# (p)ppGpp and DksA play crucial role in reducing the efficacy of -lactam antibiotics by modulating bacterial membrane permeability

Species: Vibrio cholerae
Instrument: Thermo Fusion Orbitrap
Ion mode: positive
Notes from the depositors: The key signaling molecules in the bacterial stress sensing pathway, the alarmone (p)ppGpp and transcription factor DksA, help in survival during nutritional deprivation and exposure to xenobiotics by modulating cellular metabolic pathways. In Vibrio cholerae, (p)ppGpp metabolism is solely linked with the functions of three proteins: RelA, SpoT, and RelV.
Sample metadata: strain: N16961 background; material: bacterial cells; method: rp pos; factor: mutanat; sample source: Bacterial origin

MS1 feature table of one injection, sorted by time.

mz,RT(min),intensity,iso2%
611.197,7.93,4.0e4,-
538.314,7.93,2.7e4,-
633.179,7.93,2.4e4,-
185.117,7.93,1.2e4,-
175.133,7.93,8.0e3,-
122.009,7.93,7.7e3,-
137.060,7.93,7.2e3,-
448.290,7.96,3.4e4,-
207.099,7.96,2.4e4,-
378.239,7.96,2.0e4,-
293.100,7.96,1.4e4,-
471.281,7.96,1.2e4,-
271.118,7.96,1.1e4,-
659.725,7.96,1.1e4,-
212.053,7.96,5.4e3,-
311.256,7.96,5.0e3,-
155.030,7.99,3.7e4,-
443.286,7.99,3.2e4,-
148.976,7.99,2.0e4,-
247.094,7.99,2.0e4,-
225.112,7.99,1.3e4,-
439.292,7.99,1.1e4,-
657.368,7.99,1.1e4,-
179.106,7.99,1.0e4,-
479.143,7.99,6.1e3,-
459.281,7.99,5.7e3,-
533.844,8.02,1.5e4,-
329.157,8.02,1.3e4,-
621.700,8.02,1.2e4,-
211.094,8.02,7.9e3,-
301.169,8.05,4.7e4,-
347.204,8.05,4.4e4,-
209.201,8.05,4.4e4,-
592.301,8.05,4.4e4,-
141.091,8.05,2.4e4,-
325.222,8.05,2.0e4,-
358.270,8.05,1.5e4,-
139.050,8.05,5.6e3,-
162.991,8.08,3.8e4,-
82.945,8.08,6.2e3,-
337.105,8.11,2.6e4,-
288.253,8.11,1.7e4,-
153.055,8.11,1.3e4,-
317.244,8.11,7.2e3,-
167.104,8.14,4.4e4,-
149.096,8.14,4.0e4,-
165.076,8.14,3.4e4,-
135.081,8.14,2.0e4,-
241.204,8.17,2.5e4,-
441.307,8.17,1.9e4,-
181.084,8.17,1.0e4,-
225.185,8.17,4.9e3,-
588.303,8.20,2.0e4,-
205.084,8.20,1.7e4,-
164.105,8.20,1.7e4,-
244.227,8.20,1.5e4,-
183.101,8.20,1.5e4,-
199.133,8.20,8.9e3,-
229.180,8.20,6.6e3,-
256.079,8.20,5.9e3,-
79.054,8.20,5.5e3,-
71.049,8.20,5.0e3,-
225.148,8.20,4.7e3,-
251.185,8.23,3.4e4,-
273.167,8.23,1.9e4,-
158.012,8.23,6.6e3,-
133.962,8.23,6.0e3,-
394.347,8.23,5.5e3,-
180.159,8.26,3.2e4,-
247.085,8.26,2.9e4,-
473.276,8.26,2.4e4,-
229.050,8.26,2.2e4,-
148.976,8.26,1.9e4,-
251.091,8.26,1.3e4,-
205.047,8.26,1.2e4,-
273.073,8.26,1.1e4,-
207.069,8.26,1.0e4,-
329.157,8.26,7.0e3,-
145.122,8.26,6.6e3,-
167.069,8.29,5.8e3,-
123.117,8.32,3.7e4,-
151.112,8.32,3.2e4,-
835.441,8.32,3.0e4,-
167.107,8.32,2.4e4,-
290.269,8.32,2.1e4,-
141.091,8.32,1.9e4,-
107.086,8.32,1.5e4,-
120.981,8.32,1.4e4,-
201.112,8.32,1.2e4,-
159.982,8.32,8.9e3,-
185.081,8.32,8.8e3,-
247.227,8.32,8.5e3,-
127.035,8.35,4.0e4,-
217.143,8.35,3.3e4,-
189.112,8.35,2.1e4,-
203.128,8.35,1.7e4,-
163.061,8.35,1.1e4,-
128.071,8.35,6.9e3,-
159.102,8.35,6.8e3,-
134.038,8.35,5.6e3,-
171.149,8.38,4.3e4,-
841.413,8.38,3.4e4,-
750.188,8.38,2.5e4,-
730.851,8.38,1.9e4,-
136.022,8.38,1.9e4,-
171.102,8.38,1.5e4,-
118.069,8.38,9.2e3,-
221.079,8.38,8.3e3,-
271.115,8.38,5.9e3,-
299.126,8.38,5.7e3,-
187.096,8.38,4.3e3,-
227.125,8.41,3.1e4,-
195.099,8.41,2.2e4,-
209.117,8.41,1.1e4,-
231.099,8.41,8.6e3,-
221.116,8.41,7.8e3,-
468.102,8.41,7.7e3,-
181.071,8.41,7.5e3,-
195.065,8.44,2.1e4,-
158.012,8.44,6.1e3,-
229.142,8.47,1.7e4,-
94.065,8.47,1.4e4,-
183.102,8.47,1.1e4,-
235.094,8.47,8.1e3,-
203.179,8.47,6.4e3,-
307.114,8.47,6.0e3,-
88.969,8.47,5.5e3,-
159.969,8.50,1.2e4,-
305.269,8.50,7.3e3,-
283.152,8.50,7.1e3,-
237.110,8.50,7.0e3,-
146.081,8.50,4.7e3,-
136.990,8.53,2.5e4,-
107.967,8.53,2.3e4,-
202.033,8.53,1.7e4,-
285.191,8.53,1.6e4,-
140.032,8.53,1.4e4,-
455.131,8.53,9.0e3,-
177.089,8.53,8.7e3,-
421.322,8.53,7.9e3,-
177.007,8.53,7.6e3,-
116.053,8.53,6.5e3,-
141.959,8.56,3.3e4,-
180.051,8.56,3.0e4,-
405.246,8.56,2.7e4,-
383.264,8.56,1.2e4,-
249.149,8.56,1.1e4,-
166.036,8.56,1.0e4,-
185.081,8.56,8.4e3,-
225.148,8.56,7.7e3,-
142.035,8.56,5.8e3,-
277.096,8.56,5.5e3,-
319.142,8.56,5.0e3,-
117.989,8.58,9.7e3,-
307.116,8.58,7.7e3,-
365.106,8.58,5.6e3,-
191.104,8.61,2.3e4,-
104.963,8.61,2.2e4,-
197.057,8.61,2.1e4,-
175.075,8.61,2.0e4,-
173.985,8.61,1.0e4,-
199.133,8.61,9.3e3,-
207.137,8.61,7.6e3,-
265.253,8.61,6.4e3,-
143.997,8.61,6.4e3,-
143.959,8.61,6.3e3,-
311.256,8.61,5.9e3,-
303.120,8.64,2.6e4,-
273.242,8.64,1.4e4,-
175.985,8.64,1.1e4,-
213.148,8.64,9.6e3,-
185.081,8.64,7.7e3,-
259.094,8.64,7.4e3,-
302.144,8.64,6.5e3,-
192.008,8.64,6.1e3,-
129.055,8.64,5.6e3,-
139.075,8.67,4.2e4,-
101.096,8.67,4.1e4,-
217.120,8.67,2.2e4,-
130.963,8.67,1.8e4,-
125.986,8.67,1.5e4,-
120.020,8.67,9.5e3,-
71.049,8.67,6.4e3,-
145.122,8.70,4.6e4,-
236.186,8.70,4.2e4,-
178.123,8.70,3.7e4,-
219.047,8.70,2.0e4,-
191.972,8.70,1.3e4,-
197.115,8.70,1.1e4,-
207.137,8.70,8.5e3,-
306.243,8.70,7.2e3,-
207.102,8.70,6.8e3,-
178.946,8.70,6.3e3,-
144.948,8.70,6.2e3,-
195.102,8.70,5.8e3,-
317.141,8.73,3.8e4,-
331.209,8.73,1.7e4,-
309.227,8.73,1.5e4,-
103.978,8.73,1.3e4,-
123.081,8.73,1.2e4,-
757.188,8.73,1.1e4,-
780.936,8.73,1.0e4,-
225.148,8.73,9.5e3,-
100.112,8.73,8.4e3,-
263.089,8.73,6.6e3,-
103.006,8.73,6.3e3,-
203.180,8.73,5.4e3,-
173.962,8.73,4.4e3,-
203.107,8.76,3.8e4,-
225.110,8.76,3.6e4,-
781.165,8.76,1.6e4,-
231.159,8.76,1.2e4,-
593.158,8.76,1.0e4,-
88.991,8.76,9.1e3,-
235.154,8.79,4.4e4,-
252.181,8.79,4.0e4,-
207.159,8.79,1.6e4,-
335.110,8.79,1.2e4,-
221.117,8.79,1.0e4,-
295.115,8.79,6.1e3,-
239.128,8.82,2.7e4,-
151.075,8.82,1.9e4,-
286.165,8.82,1.7e4,-
563.162,8.82,1.6e4,-
205.120,8.82,1.3e4,-
179.107,8.85,4.4e4,-
291.120,8.85,2.2e4,-
315.134,8.85,1.6e4,-
206.102,8.85,1.4e4,-
231.099,8.85,1.2e4,-
253.253,8.85,6.5e3,-
299.126,8.85,6.4e3,-
149.133,8.85,5.4e3,-
183.099,8.88,3.7e4,-
197.117,8.88,3.6e4,-
155.107,8.88,3.0e4,-
288.253,8.88,2.9e4,-
294.170,8.88,2.7e4,-
214.090,8.88,2.4e4,-
177.091,8.88,2.2e4,-
154.956,8.88,1.5e4,-
181.122,8.88,1.3e4,-
333.300,8.88,1.2e4,-
293.136,8.91,2.8e4,-
177.089,8.91,1.5e4,-
263.125,8.91,1.1e4,-
359.211,8.91,7.9e3,-
287.126,8.91,6.2e3,-
429.089,8.91,6.2e3,-
749.195,8.94,3.8e4,-
748.193,8.94,3.6e4,-
185.117,8.94,3.0e4,-
214.180,8.94,3.0e4,-
87.044,8.94,2.9e4,-
165.091,8.94,1.5e4,-
237.182,8.94,1.0e4,-
257.079,8.94,9.4e3,-
105.040,8.94,8.9e3,-
172.979,8.94,8.5e3,-
203.128,8.94,7.1e3,-
136.105,8.94,6.0e3,-
250.201,8.94,6.0e3,-
144.981,8.94,5.6e3,-
208.178,8.94,4.5e3,-
441.152,8.97,4.1e4,-
205.143,8.97,3.7e4,-
401.160,8.97,3.5e4,-
183.137,8.97,2.5e4,-
217.120,8.97,2.4e4,-
455.131,8.97,1.5e4,-
144.138,8.97,1.5e4,-
253.144,8.97,1.3e4,-
225.148,8.97,1.2e4,-
127.979,8.97,5.9e3,-
181.084,8.97,5.0e3,-
419.170,9.00,2.5e4,-
277.105,9.00,1.8e4,-
283.118,9.00,1.2e4,-
235.097,9.00,8.3e3,-
219.138,9.00,6.7e3,-
167.107,9.03,4.2e4,-
203.107,9.03,3.9e4,-
307.116,9.03,2.2e4,-
253.107,9.03,1.9e4,-
275.125,9.03,1.7e4,-
187.133,9.03,1.5e4,-
335.254,9.03,1.3e4,-
243.099,9.03,1.2e4,-
186.222,9.03,1.1e4,-
223.096,9.03,1.1e4,-
131.961,9.03,9.7e3,-
225.089,9.03,8.4e3,-
158.012,9.03,6.6e3,-
281.248,9.03,6.6e3,-
142.035,9.03,5.9e3,-
205.988,9.06,2.3e4,-
80.948,9.06,1.8e4,-
189.089,9.06,1.5e4,-
265.105,9.06,7.1e3,-
229.120,9.09,3.9e4,-
441.298,9.09,3.7e4,-
157.084,9.09,3.3e4,-
184.058,9.09,3.2e4,-
240.165,9.09,1.6e4,-
235.130,9.09,1.1e4,-
199.133,9.09,8.7e3,-
212.053,9.09,8.2e3,-
70.981,9.09,8.0e3,-
179.104,9.12,1.9e4,-
389.251,9.12,1.3e4,-
140.953,9.12,1.2e4,-
151.045,9.12,1.1e4,-
353.266,9.12,9.5e3,-
303.120,9.12,9.3e3,-
133.959,9.12,7.2e3,-
259.227,9.12,6.9e3,-
134.038,9.12,6.3e3,-
163.988,9.12,5.8e3,-
163.039,9.15,3.0e4,-
169.122,9.15,2.9e4,-
205.122,9.15,1.1e4,-
163.112,9.15,1.1e4,-
302.144,9.15,1.0e4,-
233.077,9.15,9.5e3,-
265.141,9.15,9.5e3,-
191.164,9.18,3.5e4,-
279.120,9.18,3.3e4,-
401.160,9.18,2.9e4,-
115.112,9.18,2.2e4,-
251.128,9.18,2.2e4,-
292.285,9.18,1.8e4,-
183.138,9.18,1.4e4,-
288.181,9.18,1.3e4,-
442.155,9.18,1.2e4,-
237.149,9.18,9.9e3,-
189.127,9.18,8.2e3,-
229.144,9.18,6.3e3,-
315.134,9.21,3.5e4,-
193.122,9.21,3.0e4,-
225.110,9.21,2.5e4,-
215.104,9.21,1.5e4,-
452.277,9.21,1.3e4,-
341.266,9.21,9.3e3,-
284.267,9.21,8.5e3,-
173.079,9.21,7.9e3,-
307.152,9.21,7.0e3,-
282.279,9.21,6.9e3,-
457.350,9.21,6.5e3,-
392.288,9.21,6.3e3,-
209.115,9.23,3.9e4,-
195.102,9.23,3.6e4,-
305.136,9.23,2.2e4,-
233.117,9.23,1.4e4,-
229.180,9.23,9.1e3,-
197.154,9.26,4.7e4,-
489.231,9.26,3.5e4,-
279.093,9.26,2.9e4,-
243.196,9.26,2.6e4,-
185.096,9.26,1.8e4,-
241.180,9.26,1.2e4,-
137.096,9.26,1.1e4,-
484.331,9.26,8.0e3,-
371.163,9.26,6.9e3,-
261.146,9.29,3.9e4,-
253.084,9.29,3.7e4,-
121.101,9.29,1.7e4,-
255.196,9.29,1.0e4,-
223.133,9.32,4.7e4,-
217.120,9.32,4.4e4,-
245.115,9.32,4.2e4,-
393.298,9.32,2.7e4,-
282.222,9.32,1.3e4,-
207.138,9.32,1.3e4,-
121.017,9.32,9.7e3,-
253.180,9.32,9.4e3,-
171.102,9.32,8.4e3,-
306.300,9.32,7.1e3,-
177.127,9.35,3.0e4,-
504.306,9.35,2.9e4,-
205.122,9.35,2.2e4,-
413.266,9.35,8.3e3,-
289.141,9.38,4.0e4,-
256.264,9.38,3.5e4,-
267.159,9.38,3.4e4,-
249.149,9.38,2.9e4,-
334.295,9.41,3.8e4,-
225.149,9.44,4.6e4,-
214.253,9.44,2.5e4,-
467.159,9.44,2.1e4,-
263.165,9.44,1.5e4,-
374.329,9.47,4.6e4,-
235.133,9.50,3.9e4,-
257.115,9.50,3.7e4,-
87.044,9.50,3.6e4,-
165.127,9.53,2.5e4,-
341.316,9.53,2.4e4,-
147.120,9.53,1.7e4,-
277.141,9.53,1.5e4,-
163.112,9.56,3.8e4,-
255.059,9.56,3.2e4,-
